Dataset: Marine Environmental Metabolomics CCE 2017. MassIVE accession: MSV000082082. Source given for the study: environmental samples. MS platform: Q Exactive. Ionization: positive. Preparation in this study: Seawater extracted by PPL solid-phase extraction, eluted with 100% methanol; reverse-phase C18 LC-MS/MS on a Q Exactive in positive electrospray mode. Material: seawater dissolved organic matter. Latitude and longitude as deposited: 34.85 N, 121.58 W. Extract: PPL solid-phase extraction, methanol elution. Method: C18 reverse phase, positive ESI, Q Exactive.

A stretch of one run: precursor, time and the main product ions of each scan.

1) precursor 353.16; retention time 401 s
133.101; 0.304
145.101; 0.330
159.117; 0.327
173.096; 0.483
187.111; 0.567
191.107; 0.324
201.092; 0.402
205.086; 0.345
205.123; 0.338
215.108; 0.627
229.123; 0.664
233.117; 0.522
243.102; 0.409
243.138; 0.334
247.132; 0.435
257.117; 0.512
261.113; 0.580
261.148; 0.293
275.127; 0.819
289.143; 0.426
293.138; 0.492
303.122; 0.328
307.154; 0.471
317.138; 0.391
317.175; 0.292
321.131; 0.362
335.149; 0.521
353.160; 1.000

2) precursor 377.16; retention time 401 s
171.117; 0.187
183.117; 0.113
185.096; 0.114
211.112; 0.154
215.107; 0.125
225.128; 0.154
227.107; 0.120
229.123; 0.165
243.138; 0.121
253.122; 0.168
257.117; 0.150
271.133; 0.219
271.169; 0.155
285.148; 0.140
299.128; 0.219
299.164; 0.167
313.143; 0.159
313.179; 0.138
317.138; 0.194
327.123; 0.113
331.153; 0.246
331.191; 0.122
341.138; 0.150
341.175; 0.126
345.133; 0.185
359.148; 0.240
359.187; 0.195
377.158; 1.000

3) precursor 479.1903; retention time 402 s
95.085; 0.063
121.101; 0.110
135.081; 0.115
145.101; 0.059
147.080; 0.065
159.080; 0.117
163.076; 0.059
189.091; 0.059
203.107; 0.061
205.086; 0.069
241.122; 0.100
253.123; 0.108
267.102; 0.059
269.117; 0.066
283.133; 0.097
309.148; 0.104
323.127; 0.100
327.160; 0.104
341.138; 0.062
355.155; 0.109
369.133; 0.144
383.149; 0.108
401.161; 0.110
415.175; 0.121
443.163; 0.076
447.167; 0.148
461.176; 0.131
479.191; 1.000

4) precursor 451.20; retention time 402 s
157.101; 0.545
161.096; 0.571
173.096; 0.654
185.096; 0.506
215.107; 0.542
217.087; 0.532
223.112; 0.554
239.107; 0.583
253.122; 0.597
267.138; 1.000
281.117; 0.643
285.148; 0.495
295.131; 0.551
299.128; 0.745
313.143; 0.853
323.127; 0.531
327.159; 0.720
341.139; 0.638
345.171; 0.497
355.154; 0.609
359.148; 0.502
373.128; 0.514
373.167; 0.639
387.180; 0.595
419.131; 0.621
419.176; 0.561
433.189; 0.803
447.345; 0.674

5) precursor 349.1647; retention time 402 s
145.101; 0.246
157.101; 0.317
159.117; 0.289
171.117; 0.318
173.096; 0.267
183.117; 0.268
185.132; 0.232
187.111; 0.236
201.091; 0.262
203.106; 0.259
215.107; 0.304
225.127; 0.278
229.123; 0.452
231.138; 0.239
243.101; 0.270
243.138; 0.423
253.121; 0.220
257.117; 0.286
257.153; 0.368
271.133; 0.442
285.148; 0.496
289.144; 0.347
303.159; 0.479
313.143; 0.322
313.180; 0.238
331.154; 0.700
331.190; 0.368
349.165; 1.000

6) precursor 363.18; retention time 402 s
157.102; 0.287
183.117; 0.294
197.097; 0.380
211.113; 0.278
211.148; 0.268
213.128; 0.271
215.106; 0.276
229.123; 0.311
239.143; 0.277
243.101; 0.339
243.138; 0.325
257.117; 0.395
257.154; 0.326
267.138; 0.280
271.133; 0.407
271.169; 0.276
285.112; 0.384
285.148; 0.533
299.164; 0.548
303.123; 0.354
303.159; 0.406
317.139; 0.338
317.175; 0.421
327.159; 0.498
331.116; 0.297
345.133; 0.395
345.171; 0.974
363.181; 1.000

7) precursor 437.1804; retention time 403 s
83.049; 0.507
197.133; 0.495
199.111; 0.483
223.112; 0.514
239.107; 0.541
243.138; 0.598
253.124; 0.756
255.138; 0.496
257.118; 0.569
267.101; 0.517
271.133; 0.589
281.117; 0.517
285.112; 0.525
285.147; 0.573
299.127; 0.705
313.143; 1.000
327.122; 0.594
327.158; 0.492
331.155; 0.626
341.138; 0.925
355.153; 0.540
359.149; 0.880
373.166; 0.632
387.141; 0.753
391.174; 0.588
401.160; 0.580
405.157; 0.656
419.166; 0.993

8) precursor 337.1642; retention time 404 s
119.086; 0.339
143.086; 0.319
145.101; 0.363
157.101; 0.401
161.096; 0.315
171.117; 0.396
185.133; 0.350
187.112; 0.331
189.091; 0.368
191.107; 0.304
199.112; 0.388
203.106; 0.339
217.087; 0.471
217.122; 0.481
231.102; 0.442
231.138; 0.479
245.080; 0.304
245.117; 0.458
245.153; 0.424
259.133; 0.693
273.149; 0.564
277.108; 0.348
277.142; 0.339
291.159; 0.350
301.143; 0.403
305.102; 0.320
319.154; 1.000
337.165; 0.803

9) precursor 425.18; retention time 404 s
175.076; 0.544
199.111; 0.832
213.091; 0.546
217.086; 0.531
227.107; 0.646
231.102; 0.650
241.123; 0.956
243.102; 0.541
245.117; 0.533
255.101; 0.504
259.096; 0.613
259.133; 0.576
269.117; 0.785
273.113; 0.592
287.127; 0.885
297.112; 0.708
301.107; 0.565
301.143; 0.609
305.138; 0.661
315.122; 0.623
329.138; 0.823
333.134; 0.900
347.150; 0.939
361.165; 0.513
365.162; 0.505
375.144; 1.000
389.160; 0.628
407.169; 0.698

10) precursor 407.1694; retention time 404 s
157.101; 0.142
173.096; 0.136
183.117; 0.119
213.091; 0.118
213.128; 0.116
223.113; 0.143
227.107; 0.158
241.122; 0.200
255.138; 0.130
269.117; 0.194
283.133; 0.220
287.128; 0.146
297.112; 0.132
301.143; 0.160
311.127; 0.175
315.123; 0.114
329.138; 0.243
329.175; 0.140
343.154; 0.167
343.193; 0.140
347.147; 0.163
357.134; 0.121
361.164; 0.114
371.147; 0.113
375.146; 0.158
389.155; 0.239
389.198; 0.116
407.169; 1.000

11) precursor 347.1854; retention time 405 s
83.049; 0.285
147.080; 0.279
157.101; 0.306
161.096; 0.348
171.117; 0.327
173.133; 0.617
185.133; 0.323
187.112; 0.318
197.133; 0.276
199.112; 0.435
201.127; 1.000
211.112; 0.288
217.159; 0.289
227.107; 0.382
229.122; 0.817
241.123; 0.502
241.159; 0.434
269.118; 0.317
269.154; 0.710
283.169; 0.596
287.128; 0.387
287.164; 0.490
301.144; 0.290
301.180; 0.362
311.164; 0.564
329.138; 0.373
329.174; 0.767
347.187; 0.914

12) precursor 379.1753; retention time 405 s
157.101; 0.335
187.111; 0.312
199.112; 0.327
213.128; 0.338
215.107; 0.319
227.107; 0.352
241.123; 0.405
255.103; 0.305
255.138; 0.518
259.134; 0.350
269.120; 0.313
269.151; 0.343
273.112; 0.370
273.148; 0.419
283.133; 0.459
287.127; 0.365
287.164; 0.324
297.148; 0.433
301.106; 0.429
301.142; 0.778
305.139; 0.307
315.159; 0.614
319.154; 0.560
329.139; 0.331
333.169; 0.473
343.154; 0.524
361.165; 1.000
379.175; 0.977

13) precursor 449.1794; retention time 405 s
123.081; 0.078
135.080; 0.090
145.101; 0.081
159.081; 0.087
171.117; 0.079
225.128; 0.085
251.107; 0.081
265.122; 0.111
281.153; 0.081
283.096; 0.091
283.132; 0.084
293.153; 0.081
325.179; 0.081
329.139; 0.084
339.123; 0.117
339.160; 0.098
343.155; 0.096
353.138; 0.084
357.171; 0.085
367.192; 0.085
371.150; 0.115
385.201; 0.088
389.162; 0.106
403.174; 0.100
417.155; 0.116
431.163; 0.088
431.211; 0.107
449.179; 1.000

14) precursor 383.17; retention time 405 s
159.081; 0.504
171.116; 0.549
173.096; 0.589
185.096; 0.569
189.091; 0.706
199.112; 0.626
203.107; 0.885
213.092; 0.685
217.087; 0.631
217.123; 0.693
227.107; 0.820
231.102; 0.709
231.138; 0.517
241.122; 0.506
245.117; 1.000
259.133; 0.993
273.112; 0.815
277.144; 0.534
287.127; 0.966
291.122; 0.747
305.138; 0.997
315.123; 0.508
319.154; 0.527
323.149; 0.601
333.133; 0.698
347.150; 0.696
351.142; 0.609
365.160; 0.819

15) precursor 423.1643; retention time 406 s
211.112; 0.119
215.107; 0.104
227.107; 0.098
239.108; 0.145
241.124; 0.108
243.102; 0.103
243.138; 0.106
253.123; 0.109
257.116; 0.144
267.102; 0.113
271.133; 0.109
285.113; 0.145
285.149; 0.126
299.128; 0.174
299.164; 0.130
303.123; 0.114
313.107; 0.101
313.144; 0.113
317.139; 0.135
327.123; 0.141
327.161; 0.135
345.135; 0.171
359.189; 0.128
363.146; 0.120
373.169; 0.127
391.135; 0.157
405.197; 0.142
423.165; 1.000

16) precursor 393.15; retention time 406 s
119.085; 0.110
171.117; 0.130
183.118; 0.126
185.096; 0.109
197.133; 0.107
215.107; 0.117
227.108; 0.145
229.123; 0.111
241.122; 0.186
255.100; 0.123
255.138; 0.122
269.118; 0.146
269.153; 0.144
273.112; 0.160
287.128; 0.118
297.148; 0.139
301.143; 0.145
315.122; 0.228
315.159; 0.157
329.138; 0.143
329.175; 0.176
333.133; 0.160
343.155; 0.108
357.170; 0.132
361.125; 0.139
375.136; 0.124
375.183; 0.214
393.153; 1.000

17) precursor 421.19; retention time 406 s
143.086; 0.188
157.102; 0.196
171.117; 0.216
173.097; 0.183
209.133; 0.188
213.092; 0.189
213.128; 0.189
227.107; 0.200
241.123; 0.262
255.138; 0.238
269.117; 0.204
269.153; 0.205
283.096; 0.197
283.132; 0.228
297.148; 0.222
311.164; 0.196
315.123; 0.213
325.143; 0.290
329.140; 0.225
343.155; 0.314
357.171; 0.259
361.167; 0.223
371.149; 0.224
375.182; 0.189
389.120; 0.243
389.164; 0.377
403.176; 0.407
421.190; 1.000

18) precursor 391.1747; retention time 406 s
145.101; 0.093
149.023; 1.000
157.101; 0.115
171.117; 0.104
183.117; 0.095
195.117; 0.094
197.096; 0.095
201.091; 0.106
225.128; 0.134
229.122; 0.106
243.138; 0.116
253.123; 0.142
267.138; 0.137
271.133; 0.127
285.112; 0.106
285.148; 0.142
295.133; 0.104
299.128; 0.116
299.164; 0.108
313.143; 0.212
327.159; 0.154
331.154; 0.164
341.139; 0.123
345.170; 0.210
355.153; 0.117
359.151; 0.132
373.165; 0.251
391.175; 0.679

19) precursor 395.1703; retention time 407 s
161.097; 0.236
163.076; 0.238
173.096; 0.316
183.117; 0.281
185.133; 0.268
189.091; 0.264
211.113; 0.272
215.107; 0.305
229.122; 0.368
239.107; 0.338
243.101; 0.258
243.138; 0.316
257.117; 0.478
271.133; 0.412
275.128; 0.288
285.112; 0.410
289.143; 0.306
299.128; 0.350
303.123; 0.336
317.138; 0.547
331.155; 0.287
335.148; 0.248
345.134; 0.416
349.163; 0.252
359.149; 0.246
363.146; 0.284
377.159; 0.400
395.169; 1.000

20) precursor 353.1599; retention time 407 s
107.086; 0.374
145.101; 0.429
159.117; 0.517
171.117; 0.380
173.096; 0.747
187.112; 0.760
201.091; 0.558
201.127; 0.429
205.123; 0.425
215.107; 0.947
219.102; 0.450
229.122; 0.757
233.117; 0.732
243.102; 0.403
247.097; 0.402
247.132; 0.596
257.117; 0.674
261.112; 0.578
271.169; 0.388
275.128; 1.000
289.143; 0.696
293.139; 0.620
303.122; 0.599
307.156; 0.485
317.138; 0.407
321.133; 0.565
335.148; 0.817
353.160; 0.895

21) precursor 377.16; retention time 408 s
157.101; 0.110
171.117; 0.113
183.117; 0.119
197.096; 0.109
197.133; 0.101
211.112; 0.125
225.127; 0.140
229.122; 0.097
239.107; 0.138
243.102; 0.111
243.138; 0.130
253.123; 0.127
257.117; 0.121
257.154; 0.104
271.133; 0.188
285.113; 0.098
285.149; 0.142
299.128; 0.178
313.143; 0.127
313.179; 0.126
317.139; 0.147
327.122; 0.102
331.154; 0.177
341.175; 0.102
345.135; 0.105
359.147; 0.201
359.187; 0.186
377.158; 1.000

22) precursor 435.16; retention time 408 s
157.101; 0.066
171.117; 0.059
173.096; 0.059
183.117; 0.057
211.148; 0.058
227.107; 0.072
239.107; 0.060
241.122; 0.061
255.101; 0.061
269.116; 0.063
269.152; 0.058
283.133; 0.090
297.147; 0.066
311.126; 0.061
311.163; 0.060
315.121; 0.068
329.136; 0.057
339.159; 0.077
343.118; 0.058
357.133; 0.083
357.171; 0.067
371.185; 0.087
389.196; 0.062
399.185; 0.105
403.137; 0.103
417.146; 0.058
417.196; 0.110
435.162; 1.000

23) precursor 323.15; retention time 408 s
131.085; 0.296
133.101; 0.336
143.086; 0.333
147.117; 0.296
157.102; 0.448
159.117; 0.401
171.117; 0.457
173.132; 0.336
175.112; 0.376
185.096; 0.329
189.091; 0.295
199.112; 0.305
203.107; 0.654
217.086; 0.349
217.122; 0.760
227.108; 0.339
231.100; 0.344
231.138; 0.477
245.117; 0.783
259.134; 0.558
259.169; 0.360
263.128; 0.672
273.112; 0.338
277.144; 0.592
291.124; 0.302
305.138; 0.636
305.174; 0.502
323.149; 1.000

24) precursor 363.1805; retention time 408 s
157.102; 0.310
171.117; 0.397
183.117; 0.306
187.112; 0.288
197.133; 0.310
211.113; 0.374
211.149; 0.329
215.106; 0.335
225.128; 0.376
229.123; 0.363
239.106; 0.335
243.102; 0.435
257.116; 0.344
257.153; 0.425
271.133; 0.326
271.169; 0.342
281.154; 0.298
285.112; 0.433
285.148; 0.620
299.164; 0.667
303.158; 0.337
317.138; 0.345
317.175; 0.407
327.160; 0.491
331.117; 0.386
345.133; 0.295
345.170; 0.955
363.181; 1.000

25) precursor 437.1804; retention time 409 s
119.086; 0.562
157.101; 0.525
173.097; 0.530
177.092; 0.497
197.097; 0.509
213.092; 0.506
225.128; 0.523
239.107; 0.537
243.101; 0.499
253.123; 0.676
267.138; 0.545
271.134; 0.632
281.117; 0.690
281.152; 0.491
285.113; 0.716
299.128; 1.000
309.112; 0.602
313.144; 0.834
327.123; 0.718
331.155; 0.479
341.139; 0.829
345.134; 0.562
359.149; 0.859
373.165; 0.764
387.144; 0.539
401.159; 0.482
405.157; 0.659
419.166; 0.940

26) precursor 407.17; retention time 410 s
159.117; 0.102
171.117; 0.111
185.097; 0.108
189.091; 0.112
197.133; 0.106
211.112; 0.104
213.092; 0.117
227.108; 0.152
241.123; 0.164
255.139; 0.125
269.118; 0.220
283.133; 0.177
287.128; 0.147
297.112; 0.129
301.143; 0.155
311.128; 0.165
315.123; 0.120
329.139; 0.217
343.155; 0.119
347.150; 0.125
357.132; 0.140
361.164; 0.148
371.148; 0.128
371.189; 0.147
375.144; 0.183
389.153; 0.179
389.206; 0.156
407.170; 1.000

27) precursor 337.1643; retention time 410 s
145.101; 0.327
157.102; 0.339
159.117; 0.401
161.096; 0.326
171.081; 0.301
171.117; 0.539
173.096; 0.412
175.076; 0.298
189.092; 0.331
199.111; 0.421
203.107; 0.462
213.127; 0.418
217.086; 0.446
217.122; 0.380
227.143; 0.294
231.103; 0.466
231.138; 0.486
241.124; 0.367
245.154; 0.362
255.138; 0.313
259.095; 0.325
259.133; 0.599
273.148; 0.658
291.159; 0.585
301.143; 0.431
305.139; 0.380
319.154; 1.000
337.165; 0.952

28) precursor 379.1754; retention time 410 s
157.102; 0.394
171.117; 0.407
173.096; 0.358
185.096; 0.309
185.133; 0.316
199.112; 0.341
227.108; 0.363
227.144; 0.343
229.122; 0.317
241.123; 0.408
255.138; 0.551
259.133; 0.422
269.117; 0.365
273.113; 0.351
273.148; 0.392
283.132; 0.359
287.127; 0.388
287.164; 0.343
297.148; 0.321
301.143; 0.779
315.158; 0.629
319.155; 0.433
329.138; 0.440
333.169; 0.448
343.155; 0.530
347.150; 0.461
361.165; 0.818
379.176; 1.000

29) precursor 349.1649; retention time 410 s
81.070; 0.304
143.086; 0.189
157.102; 0.273
159.118; 0.236
171.117; 0.244
173.096; 0.243
183.117; 0.256
185.133; 0.194
187.112; 0.189
197.133; 0.209
201.128; 0.296
211.112; 0.273
215.107; 0.224
229.122; 0.338
243.102; 0.193
243.138; 0.363
257.118; 0.243
257.154; 0.309
271.133; 0.396
285.148; 0.471
289.144; 0.334
299.128; 0.192
303.159; 0.434
313.143; 0.304
317.139; 0.200
331.154; 0.598
331.190; 0.185
349.165; 1.000

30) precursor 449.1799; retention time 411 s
107.086; 0.607
119.086; 0.538
135.080; 0.605
173.096; 0.610
211.112; 0.725
221.133; 0.545
237.128; 0.563
241.123; 0.568
255.137; 0.576
265.122; 0.556
267.137; 0.551
269.117; 0.698
279.137; 0.537
283.133; 0.620
293.115; 0.592
293.152; 0.548
307.131; 0.598
311.127; 0.524
325.143; 0.700
339.123; 0.529
339.159; 0.533
343.153; 0.789
371.148; 0.898
385.203; 0.552
403.174; 0.634
413.156; 0.604
417.158; 0.959
431.161; 1.000

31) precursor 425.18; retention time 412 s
109.065; 0.350
161.096; 0.330
199.112; 0.340
213.093; 0.428
215.107; 0.407
227.107; 0.512
241.123; 0.406
243.138; 0.348
245.118; 0.370
255.102; 0.450
259.133; 0.396
269.118; 0.560
273.112; 0.434
273.148; 0.335
283.134; 0.401
287.128; 0.522
301.107; 0.343
301.143; 0.385
315.122; 0.646
329.138; 0.461
333.134; 0.453
347.112; 0.339
347.149; 0.600
361.166; 0.362
375.146; 0.371
393.158; 0.443
407.170; 0.338
425.184; 1.000

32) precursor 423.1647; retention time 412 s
157.102; 0.101
173.097; 0.098
215.107; 0.092
225.092; 0.192
239.108; 0.097
243.102; 0.104
253.121; 0.107
257.117; 0.124
271.098; 0.093
285.113; 0.121
299.128; 0.093
299.165; 0.116
303.122; 0.104
313.108; 0.117
313.144; 0.100
327.124; 0.096
327.160; 0.119
331.118; 0.105
345.134; 0.116
345.170; 0.124
359.150; 0.094
359.187; 0.104
363.145; 0.092
373.129; 0.102
377.161; 0.098
387.183; 0.121
391.136; 0.119
423.164; 1.000

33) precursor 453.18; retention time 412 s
109.065; 0.105
159.081; 0.110
173.096; 0.098
185.096; 0.105
199.111; 0.108
213.091; 0.104
213.128; 0.097
255.101; 0.122
257.118; 0.097
269.117; 0.127
273.112; 0.106
287.127; 0.121
297.111; 0.143
297.148; 0.109
301.107; 0.124
303.124; 0.102
311.164; 0.131
315.123; 0.152
325.108; 0.101
329.138; 0.126
343.117; 0.161
357.133; 0.123
357.169; 0.113
375.143; 0.193
403.136; 0.121
403.178; 0.110
421.148; 0.138
453.178; 1.000

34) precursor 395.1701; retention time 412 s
145.101; 0.248
171.117; 0.239
187.112; 0.258
201.092; 0.250
203.106; 0.256
211.112; 0.256
215.107; 0.317
225.128; 0.243
229.123; 0.402
239.108; 0.305
243.102; 0.324
243.138; 0.256
257.117; 0.410
271.133; 0.502
275.091; 0.241
275.128; 0.270
289.143; 0.378
299.127; 0.418
303.122; 0.340
303.159; 0.234
317.139; 0.548
331.154; 0.271
345.133; 0.490
349.164; 0.303
359.148; 0.237
363.145; 0.409
377.158; 0.362
395.175; 1.000

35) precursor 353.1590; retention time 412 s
145.101; 0.056
152.044; 0.102
161.096; 0.061
171.117; 0.063
173.096; 0.088
175.112; 0.050
187.112; 0.081
191.107; 0.056
201.092; 0.074
201.127; 0.055
203.107; 0.052
215.107; 0.121
219.102; 0.051
229.123; 0.119
233.118; 0.081
247.097; 0.052
247.132; 0.082
257.118; 0.074
261.114; 0.076
275.128; 0.111
289.144; 0.056
293.139; 0.084
303.123; 0.077
307.154; 0.073
321.133; 0.076
335.149; 0.077
335.187; 0.050
353.158; 1.000

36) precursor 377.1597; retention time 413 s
119.086; 0.113
169.101; 0.146
173.097; 0.108
211.112; 0.182
215.107; 0.125
225.127; 0.125
229.123; 0.123
239.107; 0.161
253.123; 0.167
255.138; 0.113
257.117; 0.189
271.133; 0.191
285.113; 0.119
285.149; 0.164
299.128; 0.198
299.163; 0.133
313.143; 0.156
313.180; 0.152
317.138; 0.159
317.176; 0.108
331.154; 0.190
331.191; 0.109
341.138; 0.113
341.175; 0.125
345.134; 0.146
359.147; 0.246
359.192; 0.164
377.159; 1.000

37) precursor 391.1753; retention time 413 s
109.065; 0.081
119.086; 0.079
149.024; 1.000
157.102; 0.116
159.118; 0.077
167.034; 0.076
203.107; 0.079
211.112; 0.113
225.128; 0.111
227.107; 0.086
239.107; 0.087
243.138; 0.078
253.123; 0.112
267.138; 0.150
271.132; 0.093
285.148; 0.155
295.133; 0.080
299.164; 0.088
313.143; 0.186
327.160; 0.154
327.196; 0.101
331.154; 0.147
345.170; 0.151
355.154; 0.116
359.112; 0.075
359.151; 0.110
373.163; 0.243
391.175; 0.681

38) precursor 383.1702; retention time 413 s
157.102; 0.506
159.081; 0.498
159.117; 0.442
175.076; 0.458
185.097; 0.600
189.092; 0.515
199.112; 0.497
201.091; 0.456
201.127; 0.600
203.106; 0.775
213.092; 0.466
217.086; 0.442
217.122; 0.607
227.107; 0.659
231.138; 0.463
245.117; 0.935
259.132; 0.869
263.128; 0.472
273.112; 1.000
277.144; 0.536
287.128; 0.871
291.122; 0.633
305.138; 0.957
319.118; 0.457
319.155; 0.654
333.133; 0.855
347.148; 0.551
351.145; 0.489

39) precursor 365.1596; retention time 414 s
157.102; 0.277
171.117; 0.258
173.096; 0.224
187.112; 0.224
199.111; 0.290
203.107; 0.241
213.092; 0.222
213.128; 0.279
217.123; 0.230
227.107; 0.335
241.123; 0.348
245.116; 0.408
259.132; 0.385
269.118; 0.266
273.112; 0.227
273.149; 0.289
287.128; 0.461
287.164; 0.267
301.143; 0.372
301.179; 0.296
305.137; 0.309
315.122; 0.227
319.155; 0.358
329.175; 0.321
333.133; 0.292
347.149; 0.429
347.186; 0.438
365.158; 1.000

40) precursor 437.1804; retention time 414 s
183.117; 0.489
185.097; 0.486
197.133; 0.519
201.091; 0.665
211.112; 0.623
229.123; 0.519
253.122; 0.567
255.138; 0.527
257.118; 0.653
267.137; 0.526
271.133; 0.575
281.117; 0.808
285.149; 0.539
295.132; 0.533
299.128; 0.777
313.143; 0.640
327.123; 0.753
331.154; 0.600
341.138; 1.000
341.176; 0.552
345.134; 0.515
359.148; 0.999
373.165; 0.678
377.161; 0.493
387.145; 0.605
391.175; 0.613
405.157; 0.731
419.163; 0.890

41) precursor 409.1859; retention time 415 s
157.102; 0.485
171.117; 0.478
203.107; 0.492
213.128; 0.444
215.107; 0.614
225.128; 0.537
227.107; 0.461
243.102; 0.482
243.137; 0.522
253.122; 0.465
257.117; 0.541
271.133; 0.494
285.148; 0.642
299.092; 0.435
299.128; 0.626
303.122; 0.547
303.158; 0.438
313.143; 0.777
317.139; 0.482
331.117; 0.592
331.154; 0.929
345.169; 0.669
349.124; 0.546
359.150; 0.838
373.163; 0.574
377.166; 0.501
391.176; 0.632
409.188; 1.000

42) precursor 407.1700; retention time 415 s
157.101; 0.131
199.112; 0.122
213.128; 0.107
215.107; 0.114
227.107; 0.158
241.122; 0.188
251.107; 0.108
255.138; 0.125
269.117; 0.175
269.153; 0.109
283.133; 0.212
283.169; 0.134
287.127; 0.133
297.111; 0.107
297.148; 0.105
301.143; 0.177
311.128; 0.129
311.164; 0.108
315.123; 0.133
325.180; 0.107
329.138; 0.227
343.156; 0.141
343.190; 0.136
361.166; 0.125
375.146; 0.200
389.157; 0.207
389.200; 0.107
407.169; 1.000

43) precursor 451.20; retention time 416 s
107.086; 0.593
109.065; 0.592
163.075; 0.605
177.092; 0.613
223.113; 0.605
225.091; 0.593
239.107; 0.611
241.123; 0.737
243.138; 0.598
251.144; 0.636
253.122; 0.596
267.102; 0.661
267.138; 1.000
271.134; 0.622
281.155; 0.602
295.132; 0.756
299.128; 0.712
327.158; 0.676
341.140; 0.715
345.171; 0.621
355.154; 0.732
359.150; 0.662
373.164; 0.979
387.180; 0.740
391.176; 0.606
401.160; 0.662
405.190; 0.692
451.203; 0.981

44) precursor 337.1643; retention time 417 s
107.086; 0.138
119.086; 0.164
145.102; 0.164
157.101; 0.165
159.117; 0.147
171.117; 0.246
173.097; 0.197
185.132; 0.187
189.091; 0.135
199.112; 0.170
203.106; 0.160
213.128; 0.317
217.086; 0.204
217.122; 0.178
231.102; 0.187
231.138; 0.305
241.123; 0.157
245.117; 0.213
245.154; 0.226
255.138; 0.136
259.133; 1.000
273.148; 0.440
277.144; 0.219
287.128; 0.145
291.159; 0.200
301.143; 0.341
319.154; 0.674
337.165; 0.480

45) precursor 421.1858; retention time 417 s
171.117; 0.175
197.133; 0.149
211.112; 0.151
213.128; 0.157
223.112; 0.148
227.108; 0.146
229.123; 0.155
255.102; 0.251
255.139; 0.223
265.122; 0.168
269.117; 0.193
269.153; 0.190
283.133; 0.239
297.148; 0.276
311.126; 0.168
311.163; 0.148
315.122; 0.152
315.158; 0.207
325.144; 0.218
329.138; 0.173
343.155; 0.317
357.170; 0.234
371.151; 0.194
375.179; 0.241
385.165; 0.205
389.165; 0.260
403.175; 0.416
421.189; 1.000

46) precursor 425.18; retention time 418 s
157.101; 0.430
171.117; 0.491
173.096; 0.458
187.112; 0.434
189.091; 0.439
199.112; 0.482
215.108; 0.457
227.108; 0.591
241.122; 0.695
245.117; 0.452
255.101; 0.561
259.097; 0.462
259.133; 0.452
269.117; 0.707
273.112; 0.580
283.133; 0.428
287.128; 0.713
297.112; 0.491
301.143; 0.479
315.122; 0.655
319.155; 0.467
329.139; 0.808
333.132; 0.673
347.149; 0.776
375.142; 0.550
393.156; 0.492
407.171; 0.442
425.182; 1.000

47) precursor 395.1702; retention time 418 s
173.096; 0.236
187.112; 0.202
197.096; 0.229
201.091; 0.222
211.112; 0.243
215.107; 0.291
229.123; 0.362
239.107; 0.302
243.101; 0.274
243.139; 0.226
257.118; 0.429
257.154; 0.242
261.112; 0.272
271.133; 0.473
275.128; 0.280
285.112; 0.340
289.143; 0.373
299.127; 0.356
299.163; 0.219
303.122; 0.236
317.139; 0.543
331.155; 0.371
335.149; 0.238
345.134; 0.331
349.165; 0.287
363.143; 0.280
377.156; 0.338
395.170; 1.000

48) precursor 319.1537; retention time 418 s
135.081; 0.106
147.081; 0.105
157.101; 0.104
171.117; 0.124
173.096; 0.100
181.101; 0.093
185.097; 0.108
185.133; 0.146
195.117; 0.130
197.098; 0.095
199.112; 0.369
203.106; 0.093
209.133; 0.105
211.112; 0.102
213.127; 0.352
227.143; 0.147
237.127; 0.100
239.143; 0.116
241.123; 0.578
255.138; 0.674
257.155; 0.116
259.097; 0.216
259.133; 0.413
273.149; 0.283
283.132; 0.266
301.143; 1.000
301.178; 0.112
319.154; 0.592

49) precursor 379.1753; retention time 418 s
119.086; 0.269
157.101; 0.264
185.096; 0.253
199.112; 0.273
213.128; 0.260
215.106; 0.291
227.107; 0.302
237.128; 0.217
241.086; 0.220
241.122; 0.334
255.139; 0.360
259.133; 0.320
269.117; 0.283
269.154; 0.237
273.148; 0.279
283.132; 0.321
287.128; 0.332
301.143; 0.512
315.159; 0.445
319.117; 0.252
319.155; 0.381
329.138; 0.303
333.170; 0.354
343.154; 0.335
347.150; 0.369
361.165; 0.531
361.203; 0.229
379.176; 1.000

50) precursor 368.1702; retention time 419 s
139.039; 0.023
202.085; 0.015
220.097; 0.074
260.201; 0.026
262.107; 1.000
294.133; 0.247
304.118; 0.065
305.174; 0.011
333.170; 0.018
336.145; 0.065
351.143; 0.013
351.181; 0.017
368.172; 0.084

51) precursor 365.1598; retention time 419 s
157.101; 0.224
171.117; 0.247
173.096; 0.214
185.096; 0.243
199.112; 0.277
203.107; 0.257
217.122; 0.214
227.107; 0.283
241.123; 0.324
245.118; 0.339
255.138; 0.262
259.133; 0.451
269.118; 0.207
273.112; 0.228
273.149; 0.237
287.128; 0.530
287.164; 0.230
301.143; 0.299
301.179; 0.303
305.138; 0.349
315.123; 0.299
319.155; 0.315
319.190; 0.209
329.174; 0.261
333.134; 0.334
347.147; 0.371
347.186; 0.308
365.159; 1.000
